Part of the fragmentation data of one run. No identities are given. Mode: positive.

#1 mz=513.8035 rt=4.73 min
133.0854 (100), 144.0760 (67), 177.1108 (76), 221.1427 (46), 233.0676 (62)

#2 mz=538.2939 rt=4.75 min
133.0856 (5), 144.0754 (7), 177.1124 (5), 535.2864 (6), 535.7864 (5), 536.2861 (4), 538.2948 (100)

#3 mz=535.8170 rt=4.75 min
133.0842 (100), 144.0788 (58), 166.0881 (50), 177.1123 (64), 221.1390 (33), 233.0593 (41), 287.1494 (30)

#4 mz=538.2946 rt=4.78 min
133.0860 (8), 144.0759 (7), 177.1133 (6), 535.2858 (5), 535.7874 (7), 538.2963 (100)

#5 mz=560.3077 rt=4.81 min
133.0850 (9), 144.0765 (4), 166.0873 (2), 177.1111 (5), 557.3027 (6), 560.3078 (100)

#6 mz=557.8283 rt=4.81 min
133.0865 (89), 166.0871 (72), 177.1103 (100)

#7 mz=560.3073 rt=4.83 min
133.0844 (16), 177.1132 (8), 557.3061 (5), 557.8051 (8), 560.3074 (100)

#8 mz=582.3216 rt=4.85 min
133.0870 (5), 144.0756 (3), 166.0851 (5), 579.3134 (4), 579.8167 (3), 582.3212 (100)

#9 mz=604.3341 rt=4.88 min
133.0866 (3), 144.0772 (6), 166.0894 (5), 177.1102 (5), 221.1350 (3), 601.3241 (4), 601.8311 (6), 602.3313 (2), 604.3342 (100)

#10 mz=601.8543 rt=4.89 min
122.0697 (23), 133.0865 (60), 144.0769 (62), 166.0891 (100), 177.1099 (69), 178.1171 (33), 188.0996 (89), 210.1173 (24)

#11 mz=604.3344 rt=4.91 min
133.0853 (6), 144.0787 (9), 166.0862 (7), 601.8296 (4), 604.3317 (100)

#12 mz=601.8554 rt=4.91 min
133.0864 (86), 144.0772 (61), 166.0878 (100), 177.1149 (51), 221.1381 (52)

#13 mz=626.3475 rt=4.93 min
133.0855 (5), 144.0760 (3), 166.0880 (5), 177.1113 (9), 188.1065 (2), 623.3391 (4), 624.3412 (2), 626.3491 (100)

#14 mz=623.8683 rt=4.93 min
133.0858 (60), 144.0756 (100), 166.0881 (58), 177.1100 (57), 178.1157 (20), 188.1061 (20), 221.1393 (49)

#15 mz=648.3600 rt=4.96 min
133.0853 (8), 144.0756 (6), 166.0874 (4), 177.1119 (3), 221.1358 (2), 331.1699 (2), 645.3482 (2), 645.8500 (3), 646.3519 (3), 648.3594 (100)

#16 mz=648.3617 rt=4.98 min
133.0844 (9), 144.0758 (7), 177.1081 (5), 188.0986 (4), 645.8623 (5), 648.3589 (100)

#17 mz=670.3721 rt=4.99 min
133.0848 (7), 144.0758 (7), 166.0892 (6), 177.1109 (7), 188.1042 (3), 210.1127 (3), 287.1424 (2), 667.3698 (3), 667.8654 (3), 668.3697 (2), 670.3736 (100)

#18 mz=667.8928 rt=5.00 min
133.0854 (100), 134.0907 (14), 144.0748 (55), 166.0855 (35), 177.1106 (29), 188.1028 (31), 210.1154 (34), 221.1384 (37), 265.1606 (18), 309.1963 (19)

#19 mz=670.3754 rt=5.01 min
133.0864 (8), 144.0754 (10), 166.0868 (5), 177.1144 (5), 188.1045 (4), 667.3414 (4), 667.3758 (4), 670.3745 (100)

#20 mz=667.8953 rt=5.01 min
133.0854 (100), 144.0760 (62), 146.0903 (35), 155.0974 (44), 166.0869 (91), 177.1108 (100), 188.1040 (60), 210.1149 (37)

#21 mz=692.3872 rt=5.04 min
133.0841 (5), 144.0750 (7), 166.0892 (6), 177.1109 (7), 188.0985 (5), 689.3877 (5), 689.8813 (3), 690.3914 (3), 692.3848 (100)

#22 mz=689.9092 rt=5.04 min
133.0862 (100), 144.0772 (99), 155.1003 (30), 166.0875 (73), 177.1083 (53), 188.1004 (26), 199.1013 (27), 221.1359 (46), 463.2365 (27)

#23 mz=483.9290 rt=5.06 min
133.0845 (35), 140.0291 (17), 144.0772 (28), 148.0379 (11), 152.0574 (16), 166.0877 (21), 175.0880 (10), 177.1096 (24), 196.0886 (11), 221.1327 (15), 232.1283 (11), 233.0689 (26), 251.0828 (10), 277.0942 (15), 303.0991 (11), 481.9248 (71), 482.2559 (53), 483.9274 (100)

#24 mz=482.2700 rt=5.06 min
133.0868 (54), 139.0342 (18), 144.0754 (100), 152.0583 (21), 166.0888 (49), 174.0699 (33), 177.1110 (59), 189.0436 (21), 207.0584 (32), 218.0998 (31), 233.0668 (43), 240.1094 (23), 262.1237 (23), 277.0957 (63), 365.1484 (30), 409.1689 (25)

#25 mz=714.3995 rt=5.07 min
133.0862 (9), 144.0753 (8), 166.0900 (7), 177.1118 (4), 711.8995 (3), 712.3916 (5), 714.4009 (100)

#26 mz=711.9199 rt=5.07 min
124.0805 (44), 133.0878 (48), 144.0730 (41), 166.0861 (38), 177.1093 (100), 188.1030 (78)

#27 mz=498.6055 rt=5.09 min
133.0867 (20), 139.0360 (8), 144.0759 (33), 161.0457 (8), 166.0878 (16), 177.1111 (22), 183.0549 (8), 189.0416 (12), 196.0850 (11), 218.0993 (9), 233.0683 (18), 251.0766 (9), 277.0944 (14), 321.1246 (9), 365.1469 (8), 496.5978 (39), 496.9339 (60), 498.6039 (100)

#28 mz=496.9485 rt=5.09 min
133.0857 (94), 139.0298 (31), 144.0774 (100), 152.0573 (50), 166.0897 (63), 174.0742 (27), 177.1102 (73), 188.1015 (39), 189.0398 (43), 196.0860 (46), 210.1152 (38), 218.0977 (32), 221.1376 (62), 233.0689 (50), 240.1094 (41), 277.0975 (30), 287.1475 (33), 482.2533 (35)

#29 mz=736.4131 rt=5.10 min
133.0852 (11), 144.0751 (5), 166.0882 (9), 177.1115 (10), 178.1144 (6), 188.1016 (8), 210.1138 (4), 221.1351 (5), 265.1588 (6), 733.4099 (7), 733.9190 (8), 736.4161 (100)

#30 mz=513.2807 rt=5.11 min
133.0851 (28), 139.0331 (9), 144.0772 (32), 166.0884 (9), 177.1115 (30), 188.1016 (7), 196.0851 (10), 199.0935 (8), 207.0540 (7), 221.1428 (8), 233.0686 (12), 277.0949 (11), 321.1246 (9), 347.1593 (8), 481.2520 (7), 511.2747 (52), 511.6080 (48), 513.2808 (100)

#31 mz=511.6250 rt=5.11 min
133.0854 (100), 144.0751 (82), 152.0569 (23), 166.0897 (41), 174.0731 (22), 177.1114 (78), 178.1106 (24), 188.1012 (29), 196.0859 (25), 210.1150 (22), 218.1015 (21), 221.1356 (24), 232.1272 (22), 233.0639 (25), 240.1104 (36), 262.1231 (24), 277.0939 (22), 393.2046 (21)

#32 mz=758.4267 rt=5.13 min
133.0864 (22), 144.0785 (9), 166.0898 (6), 177.1120 (7), 199.0910 (6), 221.1360 (9), 758.4250 (100)

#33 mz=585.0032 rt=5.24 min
133.0864 (94), 139.0356 (24), 144.0768 (100), 166.0888 (64), 174.0710 (16), 177.1113 (95), 188.1014 (34), 210.1137 (39), 221.1397 (26), 232.1270 (23), 254.1415 (16), 277.0980 (21), 331.1661 (17), 391.1884 (18), 481.2517 (19), 569.3190 (20), 569.9756 (18)

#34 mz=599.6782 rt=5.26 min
131.0557 (18), 133.0861 (89), 137.0633 (17), 144.0769 (68), 146.0906 (15), 166.0888 (100), 177.1108 (66), 188.1024 (49), 210.1149 (31), 221.1364 (29), 232.1261 (18), 254.1364 (14), 265.1595 (28), 317.1554 (16)

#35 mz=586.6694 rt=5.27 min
102.0674 (23), 124.0816 (18), 133.0853 (100), 144.0770 (67), 146.0952 (38), 166.0867 (49), 177.1109 (86), 188.1011 (45), 210.1152 (18), 221.1349 (30), 232.1307 (14), 375.2052 (14), 393.2067 (23), 437.2397 (29), 481.2601 (14), 525.2760 (14), 584.6559 (31), 584.9852 (49)

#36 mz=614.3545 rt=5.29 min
102.0671 (21), 133.0863 (100), 144.0761 (94), 146.0911 (24), 166.0894 (97), 175.0974 (18), 177.1119 (99), 178.1148 (25), 188.1008 (78), 210.1155 (43), 221.1393 (25), 232.1301 (31), 265.1609 (23), 331.1675 (16), 393.2116 (26)

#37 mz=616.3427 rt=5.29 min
131.0712 (4), 133.0858 (28), 144.0760 (28), 146.0929 (5), 166.0897 (18), 177.1116 (16), 188.1020 (11), 210.1134 (13), 221.1379 (10), 232.1259 (6), 277.0959 (5), 287.1461 (5), 481.2608 (6), 613.3338 (5), 613.9996 (18), 614.3381 (22), 614.6737 (14), 616.3414 (100)

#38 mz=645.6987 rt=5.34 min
102.0680 (12), 124.0793 (21), 133.0856 (61), 144.0764 (40), 146.0910 (20), 155.0951 (11), 166.0876 (23), 168.1061 (9), 177.1115 (47), 188.1005 (10), 210.1138 (23), 221.1356 (15), 232.1270 (10), 481.2560 (15), 643.3467 (10), 643.6876 (35), 644.0192 (10), 645.6915 (100)

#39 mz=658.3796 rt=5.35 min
124.0777 (15), 131.0682 (24), 133.0859 (94), 144.0764 (100), 166.0884 (88), 177.1109 (86), 188.1039 (66), 199.0882 (14), 205.0739 (15), 210.1171 (27), 221.1365 (35), 232.1265 (27), 254.1434 (17), 276.1482 (16), 375.1929 (22), 507.2708 (15), 551.3075 (14)

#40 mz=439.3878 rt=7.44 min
136.9220 (12), 154.9276 (5), 320.2939 (100), 321.2976 (23), 439.3852 (4)

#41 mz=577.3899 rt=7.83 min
577.3900 (100)

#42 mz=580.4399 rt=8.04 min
254.2450 (100), 255.2487 (17)

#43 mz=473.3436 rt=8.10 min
115.9647 (4), 133.9742 (4), 143.0004 (3), 470.3405 (14), 471.3490 (5), 473.3415 (100)

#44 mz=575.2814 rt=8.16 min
455.3315 (10), 495.3246 (6), 573.3951 (8), 575.2814 (100)

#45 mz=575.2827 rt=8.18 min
193.0493 (3), 455.3347 (17), 456.3329 (4), 495.3199 (7), 575.2837 (100)

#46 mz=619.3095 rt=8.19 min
499.3581 (7), 500.3646 (4), 619.3091 (100)

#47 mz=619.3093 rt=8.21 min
133.0854 (1), 265.1028 (1), 499.3582 (6), 500.3638 (3), 501.3652 (1), 539.3533 (1), 619.3083 (100)

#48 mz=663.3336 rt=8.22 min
543.3885 (4), 544.3920 (2), 583.3704 (1), 661.3735 (2), 663.3355 (100)

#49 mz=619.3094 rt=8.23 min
133.0866 (2), 177.1113 (1), 499.3578 (12), 500.3665 (2), 619.3081 (100)

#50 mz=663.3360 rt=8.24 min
543.3869 (6), 544.3936 (1), 562.3922 (1), 661.3925 (3), 663.3345 (100)

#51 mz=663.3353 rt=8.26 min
133.0854 (2), 177.1104 (3), 543.3880 (4), 561.3986 (2), 563.4066 (2), 663.3333 (100)

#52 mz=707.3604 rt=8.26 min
587.4119 (3), 588.4276 (2), 605.4196 (3), 606.4266 (2), 607.4250 (5), 707.3605 (100)

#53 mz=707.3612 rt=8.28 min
587.4022 (6), 607.4216 (4), 707.3613 (100)

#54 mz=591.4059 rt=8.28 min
177.1098 (3), 591.4060 (100)

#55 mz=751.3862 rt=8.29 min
631.4423 (3), 650.4542 (3), 651.4531 (4), 652.4606 (4), 751.3876 (100)

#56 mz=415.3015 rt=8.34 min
132.0996 (4), 142.9368 (4), 413.1938 (13), 415.3008 (100)

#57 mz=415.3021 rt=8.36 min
132.1038 (4), 142.9363 (4), 310.3074 (5), 413.1920 (14), 415.3006 (100)

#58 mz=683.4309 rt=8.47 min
683.4319 (100)

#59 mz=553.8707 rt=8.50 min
133.0881 (4), 177.1113 (7), 551.3530 (100), 552.3567 (55)

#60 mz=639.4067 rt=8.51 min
309.2716 (3), 639.4056 (100)

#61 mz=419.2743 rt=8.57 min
163.0760 (5), 293.1350 (9), 297.2779 (4), 333.1612 (5), 419.2742 (100)

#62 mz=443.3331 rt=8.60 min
121.0622 (4), 133.0841 (4), 441.3150 (5), 443.3331 (100)

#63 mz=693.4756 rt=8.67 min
690.5419 (1), 693.4756 (100)

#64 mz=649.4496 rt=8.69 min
649.2763 (1), 649.4496 (100)

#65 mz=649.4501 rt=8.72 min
567.3139 (1), 649.4508 (100)

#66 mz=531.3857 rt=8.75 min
529.3510 (3), 531.3843 (100)

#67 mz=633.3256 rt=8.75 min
513.3747 (8), 515.3802 (2), 553.3813 (2), 585.3641 (2), 633.3262 (100)

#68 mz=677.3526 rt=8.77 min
557.4039 (4), 558.4053 (3), 576.4196 (2), 577.4120 (2), 629.3934 (2), 673.9282 (2), 674.4282 (3), 677.3519 (100)

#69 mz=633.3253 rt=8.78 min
133.0859 (4), 513.3778 (6), 553.3651 (4), 630.4479 (9), 633.3271 (100)

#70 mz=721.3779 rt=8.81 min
619.4360 (6), 620.4423 (6), 621.4380 (5), 622.4363 (5), 718.5062 (14), 721.3782 (100)

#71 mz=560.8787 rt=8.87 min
133.0853 (100), 144.0749 (47), 166.0880 (72), 289.1641 (86), 333.1899 (53)

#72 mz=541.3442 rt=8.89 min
133.0856 (6), 144.0768 (4), 221.1361 (4), 333.1834 (6), 340.3204 (8), 341.3215 (4), 377.2262 (4), 538.8321 (5), 539.3419 (5), 541.3420 (100)

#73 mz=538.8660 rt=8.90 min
133.0869 (75), 144.0771 (51), 177.1119 (100), 289.1591 (37), 333.1859 (57), 334.1957 (35), 340.3163 (58), 377.2140 (40)

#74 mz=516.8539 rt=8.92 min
133.0850 (100), 144.0772 (43), 166.0875 (27), 177.1132 (69), 187.1306 (21), 221.1366 (42), 289.1623 (29), 333.1874 (44), 357.2084 (23), 375.2138 (43), 377.2158 (35), 413.2883 (23), 421.2361 (23)

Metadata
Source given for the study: Homo sapiens
Acquired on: maXis
Health: no asthma
Material: child mattress dust
Data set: Mattress Dust
